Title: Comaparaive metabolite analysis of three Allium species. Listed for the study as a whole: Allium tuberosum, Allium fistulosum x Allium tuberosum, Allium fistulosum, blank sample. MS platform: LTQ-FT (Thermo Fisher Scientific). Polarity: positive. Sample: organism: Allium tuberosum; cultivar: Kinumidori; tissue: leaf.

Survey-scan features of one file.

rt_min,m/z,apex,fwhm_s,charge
18.00,419.191,2.3e4,8,-
18.00,554.176,2.2e4,124,-
18.07,540.612,3.8e4,213,-
18.07,294.264,2.3e4,23,-
18.07,539.619,2.3e4,28,-
18.10,378.039,2.5e4,49,-
18.10,357.062,2.0e4,47,-
18.13,304.139,3.4e4,7,-
18.13,498.069,1.6e4,8,-
18.16,142.098,3.8e4,9,-
18.16,389.144,3.4e4,9,-
18.16,810.374,2.6e4,55,-
18.19,611.287,3.7e4,284,-
18.19,386.015,1.5e4,29,-
18.22,741.309,1.0e5,7,-
18.22,741.710,8.1e4,7,-
18.22,306.999,2.8e4,13,-
18.22,359.748,1.8e4,19,-
18.25,224.012,4.8e4,19,-
18.25,926.637,3.2e4,7,-
18.32,344.134,2.2e4,9,-
18.32,352.197,2.0e4,8,-
18.35,487.199,4.9e4,9,-
18.38,504.219,8.4e4,9,-
18.41,367.160,3.5e4,18,-
18.41,281.159,2.9e4,7,-
18.43,363.165,2.2e4,7,-
18.46,403.160,4.6e4,9,-
18.46,420.186,3.7e4,9,-
18.46,523.064,1.5e4,14,-
18.52,417.103,2.9e4,21,-
18.52,349.186,2.8e4,16,-
18.52,362.094,2.8e4,14,-
18.52,470.114,2.1e4,10,-
18.55,1111.316,4.7e4,7,-
18.55,558.107,3.3e4,12,-
18.55,810.880,2.1e4,46,-
18.55,382.030,1.7e4,31,-
18.58,459.206,4.3e4,7,-
18.58,391.284,2.5e4,94,-
18.58,523.065,2.4e4,9,-
18.61,333.154,2.3e4,15,-
18.61,1103.704,1.9e4,62,-
18.64,377.041,4.4e4,91,-
18.64,262.036,2.1e4,15,-
18.67,387.092,9.6e4,21,1
18.67,634.445,5.8e4,5,-
18.67,195.088,2.4e4,27,-
18.70,523.065,2.9e4,6,-
18.70,335.170,1.7e4,16,-
18.73,482.038,5.0e4,18,-
18.73,249.206,4.2e4,79,-
18.73,352.197,2.9e4,9,-
18.73,404.119,2.8e4,7,-
18.73,528.044,2.5e4,16,-
18.73,1003.459,2.4e4,20,2
18.73,827.097,2.0e4,10,-
18.76,428.155,4.8e4,7,-
18.76,266.233,3.6e4,71,-
18.76,995.367,2.8e4,18,-
18.76,606.052,1.9e4,14,-
18.79,838.386,8.5e4,10,-
18.79,442.171,3.7e4,6,-
18.79,378.040,2.1e4,8,-
18.79,810.368,1.8e4,14,2
18.79,308.001,1.6e4,17,-
18.84,807.245,5.7e4,6,-
18.84,294.264,2.4e4,59,-
18.84,610.211,1.7e4,19,-
18.87,423.180,8.4e4,9,-
18.87,828.255,7.3e4,6,-
18.87,724.155,3.9e4,9,-
18.87,470.101,2.2e4,9,-
18.89,796.192,8.8e4,12,-
18.89,736.192,4.0e4,9,-
18.89,380.114,3.7e4,8,-
18.89,766.198,3.3e4,8,-
18.89,380.116,3.1e4,6,-
18.89,782.286,2.9e4,6,-
18.89,380.066,2.5e4,11,-
18.92,777.198,8.2e4,9,-
18.92,906.281,6.7e4,6,-
18.92,384.086,3.2e4,8,-
18.92,198.185,2.7e4,56,-
18.92,610.213,1.9e4,12,-
18.95,759.215,3.8e4,9,-
18.95,378.025,1.7e4,25,-
18.97,820.323,4.5e4,8,-
19.00,224.012,5.6e4,48,-
19.00,1078.432,4.9e4,6,-
19.00,736.155,2.3e4,14,-
19.00,378.029,1.7e4,11,-
19.02,699.343,5.8e4,6,-
19.02,391.233,4.7e4,6,-
19.02,482.038,1.5e4,12,-
19.05,810.434,3.0e4,18,-
19.05,241.074,1.9e4,9,-
19.07,374.225,4.4e4,15,-
19.07,540.948,2.4e4,27,-
19.10,408.259,4.8e4,9,-
19.10,702.297,3.4e4,6,-
19.10,491.158,3.0e4,6,-
19.10,391.285,2.5e4,6,-
19.10,810.883,2.1e4,17,-
19.12,367.233,7.7e4,8,-
19.12,493.055,1.9e4,17,-
19.12,754.254,1.8e4,8,-
19.15,807.403,2.6e4,12,-
19.15,1146.757,2.1e4,18,-
19.18,796.264,9.8e4,10,1
19.18,1025.452,4.3e4,7,-
19.18,424.121,4.0e4,9,-
19.18,810.380,2.2e4,20,1
19.21,277.078,1.0e5,9,2
19.21,444.136,9.6e4,7,2
19.21,517.101,5.8e4,9,-
19.21,309.118,3.6e4,7,-
19.21,718.293,3.4e4,7,-
19.21,1018.501,3.1e4,7,-
19.21,610.274,3.0e4,10,-
19.21,195.088,2.9e4,30,-
19.21,302.124,2.6e4,7,-
19.21,378.028,1.9e4,48,-
19.24,378.040,3.0e4,53,-
19.24,373.215,1.9e4,13,-
19.24,610.212,1.6e4,9,-
19.27,142.098,4.8e4,19,-
19.27,373.226,2.9e4,18,-
19.27,357.062,1.9e4,17,-
19.27,480.158,1.7e4,17,-
19.30,408.260,1.1e5,9,-
19.30,620.329,2.8e4,9,-
19.33,365.181,9.1e4,9,-
19.33,554.318,7.7e4,11,1
19.33,537.284,4.1e4,11,-
19.33,382.207,3.1e4,7,-
19.33,553.076,3.0e4,11,-
19.33,376.032,2.4e4,52,-
19.36,558.108,2.7e4,9,-
19.36,309.998,1.5e4,18,-
19.39,495.244,4.0e4,7,-
19.39,523.065,3.8e4,20,-
19.39,512.271,3.6e4,7,-
19.39,282.549,3.5e4,12,-
19.39,549.163,2.2e4,9,-
19.45,189.127,4.3e4,7,-
19.45,820.216,3.0e4,20,-
19.45,434.130,2.8e4,20,-
19.45,1025.379,2.6e4,20,-
19.45,857.109,2.1e4,21,-
19.45,380.037,1.6e4,65,-
19.48,225.149,7.4e4,7,-
19.48,381.176,5.6e4,9,-
19.48,453.270,5.0e4,7,-
19.48,487.127,4.7e4,7,-
19.48,404.228,4.7e4,10,-
19.48,266.233,3.8e4,9,-
19.48,369.191,3.1e4,9,-
19.48,387.097,3.0e4,14,-
19.48,399.093,2.8e4,16,-
19.48,417.110,1.7e4,20,-
19.51,827.207,4.1e4,7,-
19.51,790.314,3.3e4,7,-
19.51,406.244,3.2e4,9,-
19.51,224.186,2.2e4,109,-
19.51,230.154,2.1e4,7,-
19.51,512.049,2.0e4,10,-
19.53,482.038,9.5e4,9,-
19.53,369.082,6.5e4,10,-
19.53,607.150,2.7e4,9,-
19.53,777.320,2.6e4,9,-
19.53,554.177,2.1e4,40,-
19.56,404.119,1.1e5,12,1
19.56,282.549,4.9e4,12,-
19.56,606.053,2.8e4,19,-
19.56,418.107,2.4e4,23,-
19.56,414.053,2.4e4,11,-
19.56,1101.665,1.6e4,17,-
19.60,790.205,5.9e4,17,1
19.60,236.184,4.7e4,48,-
19.60,528.044,2.8e4,17,-
19.60,294.264,2.6e4,9,-
19.60,826.092,1.6e4,14,-
19.62,827.098,7.2e4,17,1
19.62,995.369,7.1e4,22,1
19.62,1103.707,2.1e4,25,-
19.62,239.212,2.0e4,47,-
19.65,404.119,9.2e4,8,1
19.65,266.233,3.6e4,16,-
19.65,369.068,3.2e4,9,-
19.65,241.074,2.3e4,66,-
19.68,1003.460,6.5e4,31,2
19.68,142.098,4.6e4,10,-
19.68,388.096,2.6e4,7,-
19.71,666.300,2.5e4,10,-
19.74,762.280,9.8e4,7,-
19.74,723.498,7.6e4,8,-
19.74,723.698,5.7e4,7,-
19.74,475.218,4.8e4,8,-
19.74,723.097,4.2e4,8,-
